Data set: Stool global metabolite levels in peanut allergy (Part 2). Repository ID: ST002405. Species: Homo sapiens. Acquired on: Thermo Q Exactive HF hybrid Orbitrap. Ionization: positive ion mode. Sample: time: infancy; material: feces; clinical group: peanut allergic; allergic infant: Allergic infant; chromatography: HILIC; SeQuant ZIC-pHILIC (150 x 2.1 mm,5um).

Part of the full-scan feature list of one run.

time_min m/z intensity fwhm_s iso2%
0.16 236.1839 3.6e6 10 -
0.16 83.0612 1.7e6 10 -
0.16 74.0609 1.0e6 11 -
0.21 100.0764 1.4e6 19 -
0.35 114.0918 1.8e6 157 -
1.33 135.1018 1.7e6 155 -
2.30 128.9538 2.3e6 150 -
2.30 144.9824 1.4e6 157 -
2.61 212.0954 4.7e6 142 2
2.81 371.3160 3.6e6 11 1
2.83 388.3426 3.8e6 12 1
2.83 316.2852 2.3e6 12 -
2.83 466.0358 1.9e6 10 3
2.83 299.2587 1.2e6 15 -
2.85 174.1282 1.6e6 13 -
2.89 326.3060 1.1e6 12 -
2.92 450.0408 3.2e7 13 3
2.92 297.2430 2.4e6 12 -
2.92 300.2902 1.6e6 12 -
2.92 324.2903 1.4e6 13 -
2.92 259.1910 1.0e6 12 -
2.98 387.1808 2.9e6 14 -
3.01 404.2074 1.3e7 16 1
3.01 288.1059 1.4e6 14 -
3.01 317.2690 9.6e5 16 -
3.03 243.1832 1.9e6 18 -
3.03 232.1701 1.8e6 12 -
3.09 300.1598 1.2e7 14 1
3.09 319.1909 9.5e5 9 -
3.12 206.0790 1.6e7 13 -
3.12 199.1809 1.4e6 11 -
3.15 250.1439 3.2e6 16 -
3.15 229.1373 1.8e6 11 -
3.15 291.1710 1.0e6 14 -
3.18 420.2284 3.1e7 14 1
3.18 225.1964 3.4e6 14 -
3.18 250.1442 2.6e6 11 -
3.18 295.1446 2.4e6 12 -
3.18 187.1267 1.6e6 12 -
3.21 370.0835 1.7e8 16 2
3.21 216.1598 1.9e6 11 -
3.21 270.0409 1.0e6 11 -
3.21 194.1180 1.0e6 15 -
3.27 213.1599 3.1e7 13 -
3.27 222.0739 4.1e6 11 -
3.30 171.1493 2.5e7 11 -
3.30 303.1704 1.8e7 13 1
3.30 236.1283 1.4e7 11 -
3.30 210.1128 5.7e6 11 -
3.30 520.3349 1.1e6 13 -
3.30 238.1074 1.0e6 11 -
3.30 351.1741 9.4e5 11 -
3.33 386.0781 4.4e6 11 2
3.33 418.2117 1.3e6 13 -
3.33 476.3074 1.1e6 13 -
3.36 202.1440 2.3e7 10 -
3.36 488.2683 2.1e6 11 -
3.36 432.2816 1.4e6 15 -
3.39 593.3335 2.9e7 12 2
3.39 221.0746 5.9e6 13 2
3.39 179.0641 1.4e6 12 -
3.39 432.2797 1.2e6 13 -
3.43 305.1865 3.5e6 14 -
3.43 347.1970 3.1e6 10 -
3.43 140.1073 3.1e6 10 -
3.43 234.1338 1.9e6 8 -
3.43 388.2547 1.7e6 10 -
3.43 212.1284 1.4e6 10 -
3.46 591.3187 5.9e7 12 -
3.46 220.1006 6.9e6 8 -
3.46 222.1127 6.2e6 8 -
3.46 305.1860 3.5e6 16 -
3.46 344.2283 1.4e6 10 -
3.46 245.1862 1.4e6 10 -
3.46 157.1339 1.1e6 10 -
3.49 424.3061 3.0e7 10 -
3.49 490.2847 3.2e6 12 -
3.49 300.2024 2.4e6 8 -
3.49 357.2791 1.5e6 10 -
3.49 392.3147 1.1e6 12 -
3.52 188.1284 1.2e7 14 -
3.52 180.1022 3.9e6 18 -
3.52 184.0608 3.6e6 14 -
3.52 300.2017 2.8e6 12 -
3.52 490.2830 2.5e6 14 -
3.52 407.2179 2.0e6 10 -
3.52 407.2781 1.2e6 12 -
3.56 319.1656 1.6e7 10 1
3.56 231.1707 3.0e6 12 -
3.56 373.2740 2.4e6 10 -
3.56 256.1756 1.9e6 10 -
3.56 355.2635 1.8e6 18 -
3.56 337.1763 1.2e6 10 -
3.59 426.3216 2.1e7 12 1
3.59 187.1444 4.6e6 15 -
3.62 208.0971 1.4e7 21 -
3.62 307.1655 6.0e6 12 -
3.62 206.0849 3.6e6 20 3
3.62 120.0812 1.2e6 17 -
3.65 144.0658 3.1e6 12 13
3.65 391.2061 1.0e6 25 -
3.69 86.0971 2.0e6 20 -
3.69 252.1233 1.6e6 19 -
3.72 128.1074 2.3e6 19 -
3.75 144.0480 1.5e7 15 2
3.75 195.1230 4.8e6 17 -
3.75 175.1161 4.0e6 20 -
3.75 156.1023 2.5e6 17 -
3.75 212.1495 1.7e6 17 -
3.78 146.1179 1.0e6 16 -
3.80 114.0918 1.3e7 16 -
3.80 145.0975 1.3e6 14 -
3.83 174.1127 4.8e7 23 -
3.83 244.0970 9.1e6 18 -
3.83 182.1291 6.1e6 17 -
3.83 212.0954 5.2e6 18 -
3.83 132.1022 3.6e6 20 -
3.83 323.1596 1.5e6 38 -
3.85 144.1023 1.2e6 20 -
3.90 173.1287 1.6e7 20 -
3.90 170.0748 1.5e7 16 -
3.90 100.0580 1.4e6 6 -
3.92 104.0710 3.6e6 19 -
3.95 100.0940 3.9e6 6 -
3.97 273.1802 2.4e6 17 -
3.97 323.1613 1.1e6 51 -
4.00 200.1410 1.1e6 9 -
4.03 100.0942 6.8e6 11 -
4.03 100.0575 5.5e6 8 -
4.03 199.0920 1.3e6 8 -
4.05 100.0944 6.3e6 9 -
4.05 235.1807 1.6e6 68 -
4.08 199.1956 2.2e6 18 -
4.08 102.0804 2.2e6 27 -
4.08 151.0968 1.2e6 12 -
4.08 100.1122 1.2e6 18 -
4.10 100.0586 6.4e6 14 -
4.10 199.0947 1.7e6 9 -
4.10 100.0658 1.2e6 11 -
4.15 100.0762 1.4e9 27 -
4.15 199.1441 6.1e8 23 -
4.15 200.1419 2.5e6 15 -
4.15 291.1357 1.3e6 25 -
4.18 101.0732 3.1e6 25 -
4.18 199.1944 2.6e6 9 -
4.18 210.1127 2.1e6 20 -
4.18 100.0663 1.5e6 13 -
4.18 122.0581 1.2e6 18 -
4.18 217.1546 1.1e6 24 -
4.21 141.1025 3.2e6 25 -
4.23 100.0942 8.5e6 7 -
4.23 102.0827 1.3e6 27 -
4.26 168.1132 1.1e8 27 -
4.26 99.8386 1.3e6 6 -
4.26 100.3146 1.2e6 12 -
4.28 210.1126 1.8e6 12 -
4.30 100.0942 6.1e6 12 -
4.30 291.1383 9.8e5 31 -
4.32 100.0585 6.1e6 10 -
4.32 100.0947 5.3e6 9 -
4.32 185.1289 1.7e6 12 -
4.35 100.0579 5.5e6 6 -
4.40 96.0450 2.8e6 14 -
4.40 100.0590 2.7e6 5 -
4.40 217.1552 1.5e6 19 -
4.40 100.0595 1.0e6 21 -
4.46 118.0866 3.0e7 16 -
4.46 86.0607 1.8e7 15 -
4.46 100.0587 2.3e6 7 -
4.48 181.0432 1.1e7 16 -
4.57 190.0501 1.4e7 23 -
4.57 131.0818 6.9e6 14 -
4.57 244.0971 6.2e6 16 -
4.57 89.0716 4.7e6 13 -
4.59 192.0690 2.9e7 23 1
4.59 160.0970 1.3e7 34 -
4.59 140.0345 6.8e6 21 -
4.59 210.1128 2.0e6 31 -
4.59 144.0659 1.7e6 22 -
4.59 247.1086 1.0e6 21 -
4.66 144.9825 2.7e6 15 28
4.68 154.1317 1.8e6 5 -
4.68 114.0919 1.1e6 39 -
4.74 170.0814 6.0e6 20 -
4.74 382.1481 9.7e5 37 -
4.77 247.1068 1.0e6 34 -
4.79 154.1309 1.3e6 12 -
4.81 154.0621 2.2e6 10 -
4.81 136.0873 1.7e6 23 -
4.83 156.1018 1.1e6 26 -
4.85 210.1131 1.3e6 11 -
4.85 120.0659 1.2e6 14 -
4.88 112.0874 7.9e6 23 -
4.90 154.0977 7.0e8 26 -
4.90 95.0610 2.1e7 25 -
4.90 155.0950 6.8e6 25 -
4.92 120.0661 1.2e6 10 -
4.94 154.0637 2.7e6 15 -
4.99 69.0455 4.7e6 15 -
4.99 127.0506 2.2e6 11 -
5.08 161.0923 1.7e6 22 -
5.10 127.0507 2.3e6 8 -
5.10 123.0479 1.2e6 18 -
5.10 174.1241 9.8e5 20 -
5.12 157.0974 1.1e6 30 -
5.12 156.0656 9.6e5 31 -
5.12 126.0554 9.4e5 16 -
5.15 154.0625 1.1e6 9 -
5.17 152.0712 1.1e6 28 -
5.21 116.0711 6.4e6 18 -
5.24 212.1030 1.4e7 29 1
5.26 202.1805 7.0e6 29 -
5.29 234.1340 1.6e6 19 -
5.29 222.0802 1.0e6 27 -
5.31 203.1395 2.4e6 33 -
5.31 235.1809 1.7e6 64 -
5.34 283.1081 4.2e6 20 1
5.40 186.0766 2.6e6 20 -
5.40 90.0921 1.4e6 6 -
5.40 90.0557 1.1e6 21 -
5.43 146.0814 1.2e7 33 -
5.43 234.0877 2.5e6 20 -
5.43 228.0694 1.5e6 20 -
5.43 135.1021 1.1e6 33 -
5.46 124.0397 1.4e7 26 -
5.48 130.0867 9.5e5 20 -
5.58 148.0971 7.3e6 21 -
5.58 240.0871 3.2e6 17 -
5.58 168.0660 1.3e6 17 -
5.62 288.0804 1.1e7 23 1
5.62 226.1191 4.3e6 28 -
5.62 196.0973 3.0e6 30 -
5.62 273.0972 3.0e6 20 -
5.62 217.1188 1.6e6 29 -
5.65 227.1030 5.6e6 27 -
5.65 248.1496 3.9e6 27 -
5.65 113.0714 3.8e6 17 -
5.65 104.0712 1.6e6 27 -
5.65 206.0818 1.1e6 18 -
5.73 184.1084 6.4e6 20 -
5.76 224.0920 5.2e6 25 -
5.79 113.0350 1.9e6 14 -
5.81 88.0764 1.2e6 32 -
5.84 190.1076 2.2e7 31 -
5.84 313.0894 1.2e7 23 1
5.87 308.1341 3.1e7 26 1
5.87 167.0277 3.0e6 17 -
5.89 231.1339 1.7e6 14 -
5.92 116.0710 1.4e8 19 -
5.92 231.1345 1.8e6 17 -
5.94 295.1652 2.4e6 26 -
5.94 309.1383 1.2e6 12 -
5.94 160.0607 9.4e5 7 -
5.96 167.0566 5.2e6 17 3
5.96 189.1237 2.1e6 44 -
5.98 134.0813 5.2e7 20 -
6.04 160.1336 9.6e5 24 -
6.07 295.1655 2.6e6 20 -
6.07 154.0502 2.6e6 22 -
6.09 158.0814 1.8e7 43 1
6.09 172.0971 1.8e6 44 -
6.09 209.1288 1.2e6 23 -
6.11 146.0815 1.3e6 15 -
6.15 160.0970 1.9e8 29 -
6.15 100.0763 1.1e8 29 -
6.15 142.0865 4.6e6 26 -
6.17 187.0828 1.7e7 18 -
6.17 154.0980 2.0e6 6 -
6.22 234.1338 4.0e6 23 -
6.25 188.0919 2.8e7 27 -
6.25 170.0814 9.4e6 25 -
6.25 206.1027 7.6e6 41 -
6.25 162.1127 1.8e6 22 -
6.28 180.0659 2.3e6 23 -
6.33 217.1189 4.7e6 23 -
6.33 129.0663 1.4e6 13 -
6.33 182.0817 1.3e6 19 -
6.33 189.0955 1.1e6 26 14
6.35 220.1182 1.7e8 26 -
6.35 270.0953 2.3e6 24 -
6.37 230.1025 2.7e7 28 -
6.37 162.0586 5.6e6 15 2
6.37 208.1184 3.0e6 16 -
6.37 248.1132 2.5e6 21 -
6.39 202.1077 1.2e6 26 -
6.39 219.1347 1.1e6 36 -
6.39 150.1130 1.0e6 14 -
6.43 296.0712 1.1e6 18 -
6.43 198.0741 1.0e6 19 -
6.45 136.0621 8.4e6 16 -
6.48 171.0767 3.7e7 30 -
6.48 128.0710 4.7e6 29 -
6.48 130.0867 2.7e6 18 -
6.52 176.0920 7.0e7 24 -
6.52 242.1015 1.9e7 30 -
6.52 235.1808 1.4e6 56 -
6.52 188.1285 1.1e6 15 -
6.54 148.0970 1.7e7 19 -
6.54 131.0707 2.9e6 13 8
6.54 137.0463 1.2e6 16 -
6.57 260.0923 2.8e6 18 -
6.57 90.0557 2.0e6 21 -
6.59 132.0658 1.2e7 24 -
6.59 154.0865 9.0e6 19 -
6.59 112.0398 5.7e6 13 -
6.59 168.0330 1.5e6 16 -
6.62 240.0870 1.6e6 12 -
6.65 166.0729 3.6e7 19 -
6.65 74.0609 1.2e6 11 -
6.69 146.0814 5.1e7 23 -
6.69 86.0608 1.8e7 23 -
6.72 114.0667 5.4e6 15 -
6.72 189.0874 3.9e6 20 -
6.72 203.1031 2.4e6 18 -
6.72 174.0224 2.3e6 15 -
6.72 281.1497 1.6e6 25 3
6.77 144.0660 1.5e6 13 -
6.77 114.0555 1.3e6 25 -
6.79 143.0818 1.5e7 15 -
6.79 208.0642 5.4e6 19 2
6.79 211.0718 3.3e6 16 -
6.79 183.0769 1.4e6 22 -
6.82 141.0661 1.1e7 21 -
6.82 212.1030 4.9e6 18 -
6.89 241.1548 7.3e6 19 -
6.89 166.0474 1.7e6 9 -
6.89 144.0659 1.1e6 8 -
6.91 162.0763 1.3e7 37 -
6.91 126.0666 2.5e6 8 -
6.91 292.1016 1.6e6 27 -
6.91 166.1242 1.2e6 9 -
6.94 292.1035 1.6e6 24 -
6.96 166.1251 2.4e6 15 -
6.99 229.1548 2.2e7 22 -
6.99 118.0656 1.1e6 15 -
6.99 235.1812 1.0e6 14 -
7.01 115.0870 1.3e7 13 -
7.01 126.0666 3.4e6 10 -
7.01 166.1244 2.6e6 6 -
7.01 407.2196 1.2e6 23 -
7.01 131.0495 9.9e5 17 -
7.06 166.0864 6.0e8 20 -
7.06 120.0811 9.8e7 19 -
7.06 176.1136 1.5e7 19 -
7.06 103.0548 5.4e6 19 -
7.08 164.0744 2.1e6 19 -
7.16 166.0485 1.7e6 4 -
7.20 137.0460 7.5e6 17 -
7.27 174.0763 1.1e7 18 -
7.27 212.0954 9.2e6 25 -
7.27 230.1138 2.9e6 12 18
7.27 175.1080 1.5e6 15 -
7.32 158.0814 5.5e6 18 -
7.32 208.1183 3.6e6 12 1
7.32 172.0970 3.0e6 20 -
7.32 167.0375 1.4e6 17 -
7.32 235.1806 1.3e6 51 -
7.34 218.1027 2.1e6 18 -
7.39 282.1198 1.8e7 15 1
7.39 188.0920 1.1e7 17 -
7.39 170.0814 4.1e6 15 -
7.39 176.0921 2.8e6 23 -
7.39 148.0971 2.3e6 16 -
7.39 119.0166 1.3e6 26 -
7.39 217.1551 1.3e6 20 -
7.41 206.1026 1.1e7 19 1
7.41 196.0608 1.3e6 27 -
7.41 132.0741 9.6e5 6 -
7.49 212.1031 5.1e6 17 -
7.51 140.0707 4.3e7 18 -
7.51 144.1022 7.1e6 20 -
7.53 132.0743 3.1e6 6 -
7.53 132.1289 2.9e6 6 -
7.53 260.1140 9.8e5 21 -
7.56 137.0269 2.1e7 27 -
7.56 268.1223 2.0e6 18 -
7.56 135.1018 1.0e6 88 -
7.59 132.0758 2.5e6 6 -
7.59 268.1204 1.6e6 16 -
7.61 132.0750 4.3e6 8 -
7.61 376.2339 2.4e6 14 -
7.61 133.0996 2.0e6 19 -
7.64 132.1021 8.2e8 43 -
7.64 376.2321 2.4e6 14 -
7.67 132.1296 4.5e6 18 -
7.70 246.1086 2.4e7 16 -
7.70 168.0658 1.5e7 8 -
7.70 212.0957 2.0e6 10 -
7.70 173.1290 1.4e6 21 -
7.72 198.0875 1.8e7 10 2
7.72 267.1340 1.1e7 8 -
7.72 186.0878 2.7e6 13 -
7.72 230.1144 2.4e6 10 -
7.72 132.1285 1.6e6 10 -
7.75 132.0749 4.2e6 8 -
7.75 230.1127 2.0e6 13 -
7.78 226.1075 1.9e7 12 -
7.78 141.0362 3.4e6 10 -
7.78 259.0915 2.1e6 8 -
7.78 259.0936 2.0e6 10 -
